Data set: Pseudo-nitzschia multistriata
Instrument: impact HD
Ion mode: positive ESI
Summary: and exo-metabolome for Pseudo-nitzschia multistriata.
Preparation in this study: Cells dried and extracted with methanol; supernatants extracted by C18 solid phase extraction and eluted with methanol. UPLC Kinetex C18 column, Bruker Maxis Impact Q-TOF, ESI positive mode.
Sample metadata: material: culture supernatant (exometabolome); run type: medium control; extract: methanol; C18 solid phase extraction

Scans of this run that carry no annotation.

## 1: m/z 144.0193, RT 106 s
(111.9890, 0.21) | (112.9965, 1.00) | (126.0062, 0.15)
(144.0190, 0.11)

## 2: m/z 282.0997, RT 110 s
(110.0373, 0.65) | (123.0470, 1.00) | (124.0542, 0.67)
(125.0567, 0.12) | (137.0533, 0.08) | (139.0681, 0.08)
(144.0192, 0.23) | (221.1215, 0.16) | (249.1161, 0.09)
(253.0923, 0.19)

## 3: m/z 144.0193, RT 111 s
(111.9896, 0.28) | (112.9964, 1.00) | (113.9976, 0.06)
(144.0204, 0.19)

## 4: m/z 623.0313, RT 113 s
(393.9626, 0.22) | (413.9701, 0.16) | (415.9643, 0.17)
(455.9809, 0.23) | (475.9871, 0.21) | (477.9846, 0.36)
(540.0032, 0.92) | (541.0073, 0.14) | (558.0141, 0.32)
(623.0322, 1.00)

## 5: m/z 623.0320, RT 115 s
(393.9606, 0.20) | (413.9690, 0.11) | (415.9633, 0.12)
(455.9830, 0.16) | (475.9882, 0.24) | (477.9835, 0.34)
(540.0036, 0.83) | (541.0059, 0.10) | (558.0143, 0.26)
(623.0321, 1.00)

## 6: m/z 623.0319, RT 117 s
(393.9626, 0.22) | (413.9699, 0.16) | (415.9652, 0.16)
(455.9806, 0.20) | (475.9868, 0.22) | (477.9838, 0.38)
(540.0031, 0.93) | (541.0030, 0.12) | (558.0143, 0.35)
(623.0316, 1.00)

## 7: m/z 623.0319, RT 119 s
(331.9427, 0.11) | (393.9624, 0.20) | (415.9641, 0.12)
(455.9815, 0.21) | (475.9894, 0.23) | (477.9848, 0.35)
(540.0032, 1.00) | (541.0051, 0.12) | (558.0136, 0.34)
(623.0319, 0.99)

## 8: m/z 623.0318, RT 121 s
(331.9419, 0.10) | (393.9630, 0.21) | (413.9685, 0.13)
(415.9651, 0.13) | (455.9827, 0.19) | (475.9887, 0.22)
(477.9830, 0.33) | (540.0035, 0.85) | (558.0151, 0.33)
(623.0323, 1.00)

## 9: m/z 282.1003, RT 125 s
(110.0379, 0.43) | (123.0481, 1.00) | (124.0547, 0.56)
(125.0583, 0.06) | (137.0523, 0.12) | (144.0185, 0.08)
(204.0913, 0.08) | (221.1185, 0.10) | (223.0813, 0.06)
(253.0935, 0.19)

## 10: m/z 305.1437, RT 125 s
(110.0374, 0.10) | (122.0368, 0.09) | (123.0465, 0.26)
(124.0546, 0.07) | (135.0525, 0.07) | (136.0820, 0.05)
(147.0594, 0.05) | (160.0844, 0.06) | (303.1501, 0.05)
(305.1426, 1.00)

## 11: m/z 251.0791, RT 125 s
(91.0180, 0.09) | (152.0107, 0.11) | (178.0166, 0.13)
(179.0253, 0.34) | (183.0373, 0.15) | (192.0358, 0.09)
(203.9147, 0.10) | (210.0493, 1.00) | (220.0587, 0.79)
(251.0789, 0.55)

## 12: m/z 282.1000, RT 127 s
(110.0382, 0.45) | (111.0404, 0.04) | (123.0477, 1.00)
(124.0552, 0.48) | (137.0534, 0.12) | (139.0678, 0.05)
(144.0192, 0.07) | (204.0908, 0.05) | (221.1182, 0.10)
(253.0933, 0.20)

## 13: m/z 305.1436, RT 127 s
(105.0353, 0.03) | (123.0479, 0.22) | (124.0562, 0.03)
(137.0678, 0.03) | (144.0212, 0.03) | (145.0356, 0.03)
(173.0582, 0.04) | (204.0700, 0.04) | (303.1250, 0.04)
(305.1440, 1.00)

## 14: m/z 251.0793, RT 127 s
(122.0382, 0.07) | (179.0262, 0.33) | (180.0302, 0.08)
(183.0365, 0.11) | (192.0381, 0.13) | (210.0488, 1.00)
(211.0520, 0.12) | (220.0580, 0.62) | (221.0631, 0.12)
(251.0784, 0.48)

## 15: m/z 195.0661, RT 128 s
(94.0302, 0.04) | (97.0403, 0.04) | (110.0389, 0.19)
(123.0130, 0.11) | (132.9281, 0.05) | (138.0362, 1.00)
(139.0318, 0.05) | (150.9421, 0.07) | (173.9630, 0.08)
(195.0650, 0.23)

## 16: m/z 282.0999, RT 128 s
(110.0382, 0.44) | (122.0403, 0.06) | (123.0477, 1.00)
(124.0557, 0.57) | (137.0531, 0.10) | (144.0207, 0.08)
(204.0919, 0.05) | (221.1199, 0.14) | (223.0836, 0.05)
(253.0939, 0.19)

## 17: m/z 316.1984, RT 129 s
(81.0314, 0.13) | (102.0569, 1.00) | (110.0378, 0.30)
(115.0042, 0.15) | (123.0484, 0.21) | (123.0857, 0.40)
(253.0946, 0.17) | (261.1138, 0.12) | (281.0915, 0.27)
(316.1986, 0.13)

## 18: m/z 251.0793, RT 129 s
(152.0143, 0.07) | (179.0266, 0.51) | (180.0296, 0.07)
(183.0342, 0.13) | (192.0376, 0.17) | (210.0488, 1.00)
(211.0521, 0.10) | (220.0580, 0.59) | (221.0632, 0.09)
(251.0790, 0.54)

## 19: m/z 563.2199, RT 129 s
(110.0372, 0.50) | (122.0390, 0.22) | (123.0484, 0.95)
(124.0557, 1.00) | (253.0929, 0.28) | (254.0995, 0.20)
(263.0792, 0.26) | (264.0861, 0.29) | (265.0942, 0.18)
(563.2193, 0.25)

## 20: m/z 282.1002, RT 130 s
(110.0377, 0.53) | (123.0479, 1.00) | (124.0556, 0.57)
(125.0582, 0.05) | (137.0526, 0.13) | (144.0188, 0.12)
(204.0926, 0.10) | (221.1202, 0.16) | (223.0811, 0.04)
(253.0936, 0.21)

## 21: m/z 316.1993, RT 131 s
(81.0309, 0.11) | (102.0567, 1.00) | (103.0049, 0.06)
(110.0382, 0.11) | (115.0057, 0.17) | (123.0848, 0.34)
(128.0770, 0.09) | (261.1139, 0.17) | (281.0906, 0.11)
(316.1969, 0.16)

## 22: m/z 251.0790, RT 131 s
(165.0225, 0.06) | (179.0269, 0.52) | (180.0309, 0.07)
(183.0347, 0.16) | (192.0356, 0.14) | (210.0489, 1.00)
(211.0519, 0.11) | (220.0578, 0.70) | (221.0605, 0.08)
(251.0787, 0.57)

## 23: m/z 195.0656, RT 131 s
(83.0230, 0.06) | (105.0342, 0.04) | (109.0074, 0.07)
(110.0387, 0.24) | (123.0119, 0.13) | (138.0373, 1.00)
(139.0397, 0.14) | (150.9415, 0.22) | (195.0660, 0.42)

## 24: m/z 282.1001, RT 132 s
(110.0383, 0.56) | (122.0402, 0.05) | (123.0479, 1.00)
(124.0552, 0.62) | (137.0521, 0.13) | (144.0195, 0.10)
(204.0926, 0.08) | (221.1204, 0.17) | (223.0813, 0.06)
(253.0946, 0.21)

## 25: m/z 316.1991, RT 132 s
(81.0315, 0.10) | (84.0435, 0.13) | (102.0569, 1.00)
(103.0593, 0.05) | (115.0061, 0.13) | (123.0856, 0.29)
(128.0764, 0.08) | (132.0147, 0.04) | (316.1988, 0.13)

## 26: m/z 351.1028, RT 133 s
(122.0394, 0.22) | (123.0473, 0.27) | (128.0383, 0.07)
(139.0682, 0.07) | (158.0544, 0.73) | (159.0583, 0.07)
(160.0669, 0.05) | (219.1052, 0.05) | (248.1257, 0.05)
(349.1724, 1.00)

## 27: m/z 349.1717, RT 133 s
(98.0271, 0.05) | (110.0349, 0.05) | (116.0379, 0.06)
(122.0395, 0.28) | (123.0464, 0.23) | (128.0396, 0.06)
(158.0545, 0.52) | (347.1558, 0.06) | (347.1889, 0.05)
(349.1730, 1.00)

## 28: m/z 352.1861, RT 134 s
(98.0248, 0.09) | (116.0378, 0.05) | (122.0404, 0.23)
(123.0473, 0.14) | (128.0390, 0.12) | (158.0541, 1.00)
(159.0588, 0.08) | (191.1062, 0.06) | (350.1779, 0.15)
(352.1843, 0.17)

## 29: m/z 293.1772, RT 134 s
(81.0327, 0.19) | (102.0568, 0.54) | (123.0481, 0.15)
(123.0855, 0.42) | (145.0210, 0.49) | (146.0240, 0.09)
(202.0856, 1.00) | (203.0910, 0.10) | (274.1245, 0.08)
(275.1248, 0.09)

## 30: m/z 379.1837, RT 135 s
(110.0369, 0.12) | (122.0409, 0.28) | (123.0113, 0.09)
(123.0474, 0.16) | (146.0665, 0.12) | (249.1109, 0.17)
(345.1409, 0.09) | (361.1382, 0.15) | (377.1705, 0.21)
(379.1846, 1.00)

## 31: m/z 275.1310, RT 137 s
(81.0335, 0.10) | (111.0479, 0.09) | (120.0478, 0.10)
(123.0496, 0.12) | (129.0385, 0.10) | (131.0185, 0.09)
(132.0501, 0.10) | (202.0849, 0.10) | (273.1499, 0.19)
(275.1309, 1.00)

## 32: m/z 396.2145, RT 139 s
(98.0246, 0.04) | (110.0376, 0.05) | (122.0396, 0.04)
(123.0474, 0.13) | (124.0559, 0.09) | (158.0544, 0.14)
(393.2015, 0.93) | (394.2050, 1.00) | (396.2086, 0.07)

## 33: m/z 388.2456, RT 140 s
(89.0226, 1.00) | (122.0384, 0.09) | (123.0480, 0.17)
(133.0565, 0.92) | (134.0600, 0.11) | (157.0583, 0.10)
(177.0893, 0.29) | (201.0913, 0.09) | (371.2171, 0.09)
(386.1718, 0.11)

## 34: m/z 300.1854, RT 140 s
(81.0322, 0.22) | (99.0085, 0.18) | (102.0571, 0.93)
(123.0485, 0.14) | (123.0856, 0.86) | (145.0216, 0.27)
(159.0402, 0.29) | (202.0856, 1.00) | (203.0896, 0.15)
(216.1027, 0.62)

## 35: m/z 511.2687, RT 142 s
(122.0407, 0.26) | (123.0462, 0.14) | (145.0733, 0.06)
(249.1157, 0.08) | (254.0885, 0.06) | (256.1418, 0.06)
(281.0908, 0.08) | (283.1370, 0.06) | (509.2466, 0.25)
(511.2681, 1.00)

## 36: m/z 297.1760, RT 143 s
(102.0555, 0.31) | (123.0845, 0.30) | (145.0221, 0.32)
(147.0510, 0.43) | (149.0682, 0.38) | (165.0454, 0.93)
(166.0481, 0.27) | (192.0584, 1.00) | (193.0636, 0.30)
(202.0851, 0.30)

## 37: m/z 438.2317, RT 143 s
(122.0405, 0.16) | (123.0479, 0.05) | (132.0144, 0.05)
(202.0881, 0.08) | (249.1131, 0.05) | (421.1842, 0.04)
(422.2133, 0.04) | (435.2137, 0.54) | (436.2154, 0.31)
(438.2321, 1.00)

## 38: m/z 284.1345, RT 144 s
(105.0359, 0.20) | (110.0365, 0.32) | (122.0391, 0.21)
(123.0480, 1.00) | (124.0548, 0.39) | (148.0487, 0.28)
(160.0487, 0.31) | (161.0323, 0.20) | (162.0292, 0.20)
(178.0622, 0.41)

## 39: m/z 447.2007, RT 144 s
(122.0398, 1.00) | (123.0468, 0.34) | (139.0688, 0.36)
(167.0667, 0.11) | (206.1018, 0.09) | (207.0248, 0.14)
(219.1022, 0.09) | (253.0932, 0.12) | (281.0940, 0.24)
(447.2008, 0.91)

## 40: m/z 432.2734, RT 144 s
(122.0406, 0.33) | (123.0472, 0.23) | (123.0843, 0.20)
(132.0144, 0.23) | (159.0385, 0.34) | (216.1023, 1.00)
(217.1072, 0.17) | (249.0478, 0.17) | (293.1172, 0.14)
(430.2378, 0.23)

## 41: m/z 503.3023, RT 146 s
(89.0229, 1.00) | (103.0047, 0.18) | (122.0383, 0.28)
(133.0554, 0.77) | (139.0477, 0.36) | (157.0594, 0.42)
(177.0891, 0.21) | (201.0903, 0.19) | (245.1220, 0.16)
(279.0741, 0.19)

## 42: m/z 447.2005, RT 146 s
(122.0401, 1.00) | (123.0473, 0.38) | (139.0690, 0.35)
(167.0683, 0.16) | (177.0876, 0.10) | (191.1070, 0.13)
(197.0426, 0.09) | (207.0252, 0.16) | (219.1038, 0.13)
(447.2010, 1.00)

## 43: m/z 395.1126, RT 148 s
(110.0382, 0.38) | (122.0396, 0.08) | (123.0478, 1.00)
(124.0557, 0.63) | (137.0526, 0.09) | (139.0692, 0.07)
(221.1195, 0.16) | (223.0847, 0.06) | (253.0933, 0.22)
(281.0927, 0.11)

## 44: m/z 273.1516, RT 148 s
(93.0347, 0.11) | (95.0486, 0.06) | (109.0658, 0.06)
(135.0492, 0.16) | (147.0533, 0.09) | (170.0546, 0.06)
(175.0865, 0.08) | (185.0638, 0.06) | (258.1695, 0.06)
(273.1519, 1.00)

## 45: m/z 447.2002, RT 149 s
(122.0399, 0.96) | (123.0472, 0.44) | (139.0689, 0.44)
(167.0672, 0.13) | (191.1059, 0.08) | (207.0262, 0.16)
(219.1042, 0.09) | (225.0385, 0.09) | (281.1059, 0.09)
(447.2002, 1.00)

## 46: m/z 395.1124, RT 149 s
(110.0379, 0.46) | (123.0476, 1.00) | (124.0554, 0.73)
(137.0529, 0.10) | (221.1200, 0.21) | (223.0805, 0.05)
(249.1164, 0.07) | (253.0944, 0.34) | (254.0984, 0.08)
(281.0905, 0.09)

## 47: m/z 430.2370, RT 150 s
(81.0322, 0.07) | (84.0437, 0.08) | (99.0079, 0.08)
(102.0569, 0.09) | (115.0067, 0.17) | (123.0851, 0.19)
(159.0388, 0.50) | (216.1030, 1.00) | (217.1057, 0.18)
(430.2379, 0.13)

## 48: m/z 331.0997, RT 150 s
(95.0504, 0.33) | (119.0514, 0.29) | (121.0710, 0.31)
(123.0450, 0.41) | (131.0569, 0.35) | (149.0680, 0.33)
(157.0731, 0.43) | (194.0839, 0.29) | (316.0774, 0.51)
(331.0992, 1.00)

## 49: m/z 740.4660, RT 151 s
(89.0229, 0.20) | (103.0038, 0.07) | (133.0567, 0.54)
(167.0654, 0.05) | (175.0708, 0.06) | (177.0879, 0.18)
(221.1199, 0.07) | (447.1990, 1.00) | (448.2073, 0.18)
(740.4608, 0.06)

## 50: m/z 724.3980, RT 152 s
(89.0229, 0.17) | (103.0045, 1.00) | (133.0562, 0.31)
(147.0366, 0.25) | (163.0705, 0.11) | (177.0877, 0.16)
(191.0684, 0.10) | (207.1028, 0.11) | (235.0990, 0.17)
(447.2024, 0.42)

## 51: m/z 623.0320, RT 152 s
(331.9406, 0.12) | (393.9626, 0.20) | (413.9698, 0.15)
(415.9645, 0.13) | (455.9838, 0.18) | (475.9871, 0.17)
(477.9864, 0.30) | (540.0045, 1.00) | (558.0153, 0.29)
(623.0331, 0.95)

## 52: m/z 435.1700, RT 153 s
(89.0226, 0.05) | (93.0189, 0.06) | (106.0312, 0.09)
(132.0145, 1.00) | (133.0169, 0.10) | (133.0566, 0.05)
(150.0277, 0.14) | (225.0828, 0.08) | (269.0774, 0.11)
(325.1074, 0.09)

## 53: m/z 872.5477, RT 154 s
(89.0226, 0.43) | (133.0562, 1.00) | (175.0727, 0.13)
(177.0874, 0.60) | (343.1153, 0.36) | (417.1574, 0.29)
(435.1681, 0.19) | (457.1527, 0.10) | (856.5346, 0.11)
(872.5468, 0.28)

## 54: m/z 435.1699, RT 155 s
(93.0181, 0.10) | (99.0078, 0.05) | (106.0318, 0.12)
(132.0147, 1.00) | (133.0168, 0.12) | (150.0263, 0.10)
(165.0655, 0.07) | (225.0814, 0.06) | (325.1050, 0.08)
(433.2009, 0.07)

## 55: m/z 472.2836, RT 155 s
(87.0073, 0.25) | (89.0227, 0.42) | (102.0323, 0.15)
(103.0048, 1.00) | (103.0415, 0.13) | (124.0513, 0.20)
(131.0425, 0.14) | (133.0559, 0.49) | (147.0354, 0.13)
(177.0891, 0.37)

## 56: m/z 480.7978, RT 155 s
(110.0382, 0.41) | (123.0478, 0.93) | (124.0556, 1.00)
(133.0555, 0.09) | (221.1201, 0.23) | (253.0945, 0.30)
(254.0999, 0.14) | (281.0945, 0.11) | (282.0996, 0.12)
(479.1743, 0.75)

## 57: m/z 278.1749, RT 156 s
(91.0183, 0.47) | (105.0351, 0.70) | (117.0375, 0.85)
(155.0589, 0.68) | (191.0626, 0.94) | (203.0634, 0.50)
(204.0715, 0.46) | (205.0800, 0.78) | (218.0882, 0.90)
(233.1146, 1.00)

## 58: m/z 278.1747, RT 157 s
(91.0174, 0.44) | (105.0354, 0.46) | (117.0382, 0.62)
(179.0603, 0.42) | (191.0626, 1.00) | (203.0635, 0.40)
(205.0798, 0.48) | (218.0886, 0.71) | (233.1138, 0.68)
(278.1759, 0.35)

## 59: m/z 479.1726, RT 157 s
(110.0375, 0.38) | (122.0414, 0.10) | (123.0479, 1.00)
(124.0556, 0.69) | (221.1187, 0.26) | (249.1186, 0.12)
(253.0950, 0.35) | (281.0899, 0.09) | (477.2569, 0.08)
(479.1732, 0.15)

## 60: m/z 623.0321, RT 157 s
(331.9415, 0.08) | (393.9627, 0.15) | (413.9699, 0.12)
(455.9807, 0.17) | (475.9871, 0.20) | (477.9836, 0.29)
(540.0021, 0.81) | (541.0064, 0.10) | (558.0139, 0.36)
(623.0308, 1.00)

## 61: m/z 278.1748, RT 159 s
(91.0179, 0.56) | (105.0358, 0.49) | (117.0377, 0.57)
(155.0587, 0.39) | (179.0613, 0.40) | (191.0626, 1.00)
(204.0711, 0.35) | (205.0792, 0.53) | (218.0888, 0.62)
(233.1135, 0.65)

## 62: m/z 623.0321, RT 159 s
(393.9618, 0.20) | (413.9681, 0.13) | (415.9655, 0.13)
(455.9807, 0.19) | (475.9884, 0.22) | (477.9861, 0.37)
(540.0031, 0.92) | (541.0062, 0.11) | (558.0143, 0.29)
(623.0315, 1.00)

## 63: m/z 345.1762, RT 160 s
(139.0467, 0.04) | (171.0909, 0.06) | (271.1384, 0.04)
(273.1514, 1.00) | (274.1560, 0.11) | (345.1777, 0.63)

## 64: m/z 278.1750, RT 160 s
(91.0183, 0.50) | (105.0359, 0.55) | (117.0378, 0.62)
(155.0585, 0.40) | (179.0611, 0.39) | (191.0629, 1.00)
(203.0638, 0.37) | (205.0789, 0.58) | (218.0883, 0.72)
(233.1132, 0.61)

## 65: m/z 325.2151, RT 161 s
(84.0433, 0.20) | (86.0592, 0.40) | (91.0179, 0.88)
(92.0218, 0.11) | (148.0845, 0.07) | (149.0691, 0.05)
(161.0701, 0.05) | (233.1458, 1.00) | (234.1496, 0.16)
(325.2149, 0.12)

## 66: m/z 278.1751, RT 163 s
(91.0183, 0.39) | (105.0358, 0.51) | (117.0378, 0.57)
(155.0583, 0.38) | (179.0612, 0.33) | (191.0626, 1.00)
(204.0707, 0.33) | (205.0795, 0.52) | (218.0891, 0.64)
(233.1140, 0.58)

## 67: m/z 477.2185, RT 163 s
(81.0306, 0.15) | (106.0329, 0.13) | (121.0698, 0.13)
(132.0140, 1.00) | (135.0716, 0.13) | (150.0282, 0.25)
(269.0746, 0.17) | (389.2439, 0.15) | (405.2357, 0.12)
(475.2459, 0.79)

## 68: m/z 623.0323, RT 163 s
(393.9618, 0.22) | (413.9681, 0.14) | (415.9665, 0.15)
(455.9809, 0.22) | (475.9886, 0.21) | (477.9842, 0.37)
(540.0048, 0.93) | (541.0063, 0.12) | (558.0159, 0.32)
(623.0317, 1.00)

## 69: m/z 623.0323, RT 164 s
(278.1755, 0.12) | (393.9606, 0.15) | (413.9676, 0.11)
(415.9626, 0.12) | (455.9801, 0.11) | (475.9864, 0.16)
(477.9854, 0.33) | (540.0036, 0.81) | (558.0139, 0.25)
(623.0320, 1.00)

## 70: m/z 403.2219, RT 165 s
(123.0483, 0.05) | (135.0526, 0.05) | (149.0690, 0.07)
(159.0904, 0.05) | (301.2136, 0.04) | (331.1976, 1.00)
(332.2010, 0.18) | (333.2088, 0.05) | (401.2067, 0.05)
(403.2223, 0.59)

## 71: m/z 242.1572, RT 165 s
(93.0326, 0.10) | (95.0506, 0.15) | (111.0474, 0.07)
(119.0551, 0.08) | (121.0695, 0.07) | (138.0984, 0.71)
(156.1114, 0.20) | (172.0863, 0.06) | (206.1360, 0.06)
(242.1567, 1.00)

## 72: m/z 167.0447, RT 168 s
(76.9989, 0.16) | (95.0132, 0.86) | (105.0108, 0.33)
(111.0110, 0.07) | (120.9980, 1.00) | (122.0017, 0.08)

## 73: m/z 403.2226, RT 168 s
(119.0527, 0.10) | (121.0334, 0.09) | (133.0370, 0.11)
(145.0750, 0.10) | (159.0546, 0.09) | (329.1821, 0.42)
(331.1970, 1.00) | (332.2040, 0.16) | (401.2080, 0.17)
(403.2220, 0.56)

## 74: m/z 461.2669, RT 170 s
(123.0516, 0.06) | (131.0544, 0.04) | (133.0711, 0.05)
(179.0827, 0.05) | (203.0853, 0.06) | (389.2418, 1.00)
(390.2447, 0.22) | (391.2483, 0.06) | (459.2591, 0.10)
(461.2661, 0.91)

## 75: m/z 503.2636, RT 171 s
(123.0493, 0.54) | (131.0540, 0.63) | (133.0707, 0.60)
(135.0497, 0.53) | (147.0913, 1.00) | (151.0825, 0.55)
(165.0631, 0.62) | (177.1042, 0.61) | (433.2761, 0.67)
(501.2761, 0.90)

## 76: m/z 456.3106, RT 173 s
(95.0139, 0.11) | (103.0408, 0.27) | (105.0348, 0.17)
(123.0480, 0.14) | (131.0395, 1.00) | (145.0739, 0.14)
(159.0897, 0.16) | (161.1092, 0.12) | (387.2253, 0.26)
(389.2410, 0.16)

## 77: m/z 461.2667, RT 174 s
(387.2278, 0.08) | (389.2425, 1.00) | (390.2468, 0.19)
(459.2550, 0.06) | (461.2664, 0.52)

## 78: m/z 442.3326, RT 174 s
(93.0348, 0.54) | (105.0370, 0.80) | (107.0123, 0.52)
(123.0511, 0.62) | (143.0789, 0.56) | (145.0722, 0.54)
(157.0726, 0.61) | (165.0668, 0.52) | (207.0657, 1.00)
(221.1019, 0.54)

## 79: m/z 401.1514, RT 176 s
(119.0177, 1.00) | (119.0534, 0.09) | (120.0212, 0.12)
(123.0488, 0.12) | (145.0741, 0.13) | (147.0893, 0.12)
(149.0663, 0.10) | (157.0740, 0.08) | (161.1053, 0.08)
(171.0911, 0.07)

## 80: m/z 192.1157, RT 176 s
(79.0151, 0.06) | (91.0179, 0.44) | (109.0327, 0.18)
(119.0181, 1.00) | (119.0510, 0.05) | (120.0211, 0.10)
(147.0380, 0.04) | (164.0796, 0.04) | (165.0420, 0.05)
(192.1179, 0.07)

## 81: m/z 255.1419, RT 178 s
(95.0494, 0.45) | (107.0518, 0.47) | (109.0676, 1.00)
(135.0507, 0.51) | (137.0668, 0.40) | (139.0459, 0.57)
(149.1046, 0.78) | (151.1212, 0.57) | (167.1167, 0.53)
(195.1154, 0.59)

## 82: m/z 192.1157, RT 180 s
(64.9962, 0.07) | (81.0317, 0.05) | (91.0190, 0.33)
(92.0243, 0.09) | (105.0345, 0.10) | (109.0309, 0.08)
(118.0333, 0.08) | (119.0186, 1.00) | (129.0362, 0.07)
(192.1134, 0.06)

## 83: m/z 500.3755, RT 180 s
(115.0461, 0.14) | (117.0593, 0.16) | (123.0494, 0.16)
(133.0721, 0.16) | (145.0725, 0.23) | (195.1152, 0.21)
(214.2328, 0.34) | (244.2456, 1.00) | (245.2485, 0.19)
(279.0794, 0.33)

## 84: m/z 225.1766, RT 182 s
(91.0182, 0.36) | (100.0783, 0.21) | (143.0901, 1.00)
(148.9960, 0.51) | (169.0085, 0.29) | (178.0470, 0.27)
(190.9782, 0.21) | (207.0600, 0.19) | (208.9900, 0.58)
(225.1779, 0.95)

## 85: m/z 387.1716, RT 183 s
(93.0341, 0.08) | (105.0358, 1.00) | (106.0398, 0.11)
(119.0175, 0.04) | (121.0337, 0.25)

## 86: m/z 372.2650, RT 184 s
(89.0227, 0.55) | (121.0328, 0.44) | (133.0346, 0.73)
(133.0568, 0.57) | (135.0509, 0.66) | (149.0676, 0.49)
(161.0706, 0.57) | (175.0871, 0.84) | (267.1432, 0.79)
(281.1609, 1.00)

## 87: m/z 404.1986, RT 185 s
(91.0171, 0.07) | (93.0341, 0.12) | (105.0358, 1.00)
(106.0387, 0.08) | (111.0106, 0.11) | (119.0171, 0.17)
(121.0331, 0.88) | (123.0488, 0.06) | (129.0241, 0.17)
(147.0388, 0.09)

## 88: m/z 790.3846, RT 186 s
(105.0362, 0.69) | (121.0318, 0.18) | (129.0266, 0.09)
(147.0360, 0.15) | (155.0426, 0.09) | (267.1058, 0.43)
(387.1711, 1.00) | (388.1796, 0.17) | (393.0811, 0.08)
(409.1538, 0.24)

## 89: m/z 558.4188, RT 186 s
(113.0241, 0.32) | (117.0580, 0.87) | (159.0914, 0.35)
(175.1087, 0.41) | (189.1026, 0.26) | (209.0938, 0.31)
(226.1050, 0.48) | (228.2491, 1.00) | (293.1610, 0.32)
(333.1595, 0.35)

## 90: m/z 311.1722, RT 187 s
(111.0108, 0.11) | (145.0726, 0.04) | (153.0272, 0.21)
(163.0846, 0.05) | (181.0247, 0.05) | (181.0982, 0.09)
(191.0835, 0.16) | (209.0965, 1.00) | (210.0996, 0.14)
(237.0936, 0.09)

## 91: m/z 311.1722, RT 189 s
(111.0115, 0.15) | (153.0278, 0.29) | (163.0859, 0.10)
(181.0978, 0.09) | (191.0834, 0.23) | (209.0967, 1.00)
(210.0988, 0.11) | (237.0930, 0.13) | (263.1470, 0.14)
(268.0798, 0.17)

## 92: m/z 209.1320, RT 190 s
(91.0186, 0.22) | (121.0691, 0.25) | (122.0292, 0.32)
(137.0543, 0.78) | (139.0456, 0.31) | (148.0839, 0.72)
(178.1012, 0.24) | (192.1154, 1.00) | (193.1190, 0.37)
(209.1314, 0.25)

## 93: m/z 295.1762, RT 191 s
(105.0359, 0.34) | (131.0552, 0.83) | (133.0710, 0.34)
(137.0309, 0.42) | (139.0826, 0.27) | (159.0538, 1.00)
(165.0292, 0.25) | (175.0857, 0.34) | (193.0988, 0.23)
(221.0983, 0.35)

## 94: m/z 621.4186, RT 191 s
(393.9626, 0.09) | (413.9686, 0.06) | (415.9641, 0.06)
(455.9821, 0.07) | (475.9909, 0.09) | (477.9842, 0.16)
(540.0032, 0.41) | (558.0137, 0.14) | (619.4012, 0.04)
(621.4180, 1.00)

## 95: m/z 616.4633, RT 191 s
(117.0585, 1.00) | (165.0677, 0.27) | (175.1073, 0.56)
(276.1831, 0.56) | (295.1749, 0.36) | (297.1108, 0.25)
(305.1619, 0.25) | (307.1698, 0.27) | (331.1223, 0.35)
(387.1845, 0.42)

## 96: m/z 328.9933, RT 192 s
(93.0337, 0.12) | (98.9491, 0.60) | (105.0363, 0.08)
(109.0685, 0.13) | (115.0218, 0.51) | (121.0686, 0.13)
(178.0534, 0.20) | (193.0782, 1.00) | (194.0827, 0.16)
(267.1795, 0.10)

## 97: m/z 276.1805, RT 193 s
(136.0464, 0.78) | (164.0450, 1.00) | (165.0480, 0.11)
(203.0690, 0.05) | (220.1127, 0.44) | (221.1158, 0.05)
(230.0786, 0.06) | (276.1794, 0.17)

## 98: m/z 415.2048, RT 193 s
(91.0181, 0.07) | (107.0520, 0.09) | (119.0537, 1.00)
(120.0577, 0.08) | (135.0509, 0.19) | (255.2138, 0.09)
(312.2763, 0.11)

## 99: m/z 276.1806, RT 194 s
(136.0465, 0.70) | (137.0495, 0.06) | (164.0448, 1.00)
(165.0480, 0.11) | (203.0647, 0.07) | (220.1134, 0.40)
(221.1153, 0.05) | (230.0770, 0.18) | (231.0813, 0.04)
(276.1818, 0.09)

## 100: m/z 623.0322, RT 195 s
(393.9619, 0.15) | (413.9687, 0.14) | (415.9641, 0.18)
(455.9801, 0.20) | (475.9903, 0.21) | (477.9835, 0.35)
(540.0052, 0.86) | (558.0153, 0.27) | (621.4083, 0.12)
(623.0322, 1.00)

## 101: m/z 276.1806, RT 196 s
(133.0713, 0.21) | (146.0443, 0.08) | (147.0888, 0.10)
(159.0910, 0.09) | (161.0701, 1.00) | (162.0731, 0.11)
(175.0875, 0.13) | (189.1413, 0.09) | (217.1386, 0.22)
(234.1670, 0.17)

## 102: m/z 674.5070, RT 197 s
(117.0587, 1.00) | (175.1081, 0.82) | (176.1121, 0.23)
(245.0799, 0.24) | (276.1802, 0.23) | (317.1642, 0.50)
(335.2083, 0.43) | (346.1235, 0.34) | (359.2076, 0.34)
(379.1959, 0.19)

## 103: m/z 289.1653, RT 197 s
(145.0735, 0.10) | (173.0714, 0.12) | (185.1091, 0.14)
(200.1349, 0.05) | (201.0681, 0.08) | (213.1067, 0.20)
(228.1322, 0.11) | (243.1566, 1.00) | (244.1595, 0.18)
(271.1540, 0.17)

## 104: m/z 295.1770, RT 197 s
(119.0538, 0.49) | (121.0702, 0.31) | (133.0713, 1.00)
(147.0892, 0.96) | (157.0742, 0.20) | (161.0695, 0.21)
(165.0653, 0.21) | (175.0878, 0.39) | (193.0995, 0.33)
(209.0957, 0.56)

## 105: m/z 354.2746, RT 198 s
(87.0069, 0.19) | (89.0233, 0.06) | (101.0614, 0.10)
(103.0411, 1.00) | (104.0447, 0.05) | (107.0367, 0.06)
(119.0384, 0.07) | (163.1069, 0.13)

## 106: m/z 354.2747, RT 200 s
(87.0071, 0.19) | (89.0225, 0.05) | (101.0614, 0.09)
(103.0410, 1.00) | (104.0450, 0.06) | (107.0364, 0.04)
(119.0378, 0.08) | (163.1069, 0.12)

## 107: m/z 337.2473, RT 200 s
(87.0072, 0.17) | (101.0612, 0.12) | (103.0411, 1.00)
(104.0445, 0.05) | (119.0384, 0.09) | (175.1094, 0.09)

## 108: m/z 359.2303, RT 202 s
(105.0358, 0.35) | (191.0628, 0.09) | (217.0808, 0.12)
(218.0525, 0.10) | (219.0591, 0.12) | (232.0693, 0.08)
(245.0788, 0.30) | (281.1176, 0.08) | (323.1319, 0.13)
(359.2309, 1.00)

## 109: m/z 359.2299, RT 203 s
(105.0358, 0.40) | (217.0816, 0.13) | (218.0522, 0.12)
(219.0600, 0.08) | (232.0692, 0.11) | (245.0780, 0.28)
(281.1171, 0.06) | (323.1300, 0.08) | (357.2511, 1.00)
(359.2303, 0.84)

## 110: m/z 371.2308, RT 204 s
(104.9992, 0.07) | (105.0353, 0.03) | (133.0343, 0.02)
(174.9898, 0.09) | (313.2238, 0.05) | (314.2251, 0.02)
(315.1228, 0.04) | (324.3141, 0.27) | (325.3179, 0.06)
(371.2307, 1.00)

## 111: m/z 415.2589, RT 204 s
(86.0609, 0.02) | (109.0676, 0.01) | (115.0436, 0.02)
(121.0711, 0.02) | (357.2511, 0.12) | (358.2568, 0.02)
(399.2583, 0.02) | (413.2383, 0.01) | (413.2799, 0.01)
(415.2597, 1.00)

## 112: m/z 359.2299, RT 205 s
(91.0181, 0.04) | (105.0351, 0.04) | (217.0799, 0.03)
(245.0779, 0.03) | (268.2879, 0.03) | (357.2509, 0.67)
(359.2299, 1.00)

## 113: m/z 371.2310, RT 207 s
(95.0503, 0.12) | (119.0178, 0.10) | (123.0534, 0.05)
(145.0735, 0.05) | (147.0881, 0.05) | (313.2250, 0.05)
(324.3146, 0.35) | (325.3153, 0.11) | (369.3726, 0.06)
(371.2311, 1.00)

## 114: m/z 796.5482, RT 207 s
(89.0229, 0.10) | (133.0564, 0.34) | (165.0648, 0.06)
(175.0724, 0.05) | (177.0882, 0.13) | (233.1712, 0.22)
(277.2007, 0.30) | (278.2043, 0.07) | (779.5174, 0.07)
(796.5507, 1.00)

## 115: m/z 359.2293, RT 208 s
(91.0181, 0.06) | (95.0488, 0.06) | (105.0366, 0.06)
(119.0541, 0.05) | (121.0684, 0.08) | (125.0652, 0.05)
(149.1058, 0.05) | (279.2187, 0.05) | (357.2507, 0.78)
(359.2303, 1.00)

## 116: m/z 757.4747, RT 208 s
(133.0558, 0.01) | (234.1755, 0.01) | (375.2066, 0.01)
(757.4738, 1.00)

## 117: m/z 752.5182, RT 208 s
(89.0224, 0.33) | (121.0340, 0.17) | (133.0560, 1.00)
(147.0529, 0.18) | (165.0662, 0.27) | (177.0883, 0.26)
(233.1707, 0.80) | (277.2009, 1.00) | (375.2068, 0.21)
(752.5201, 0.25)

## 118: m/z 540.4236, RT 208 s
(537.3379, 1.00) | (538.3411, 0.63)
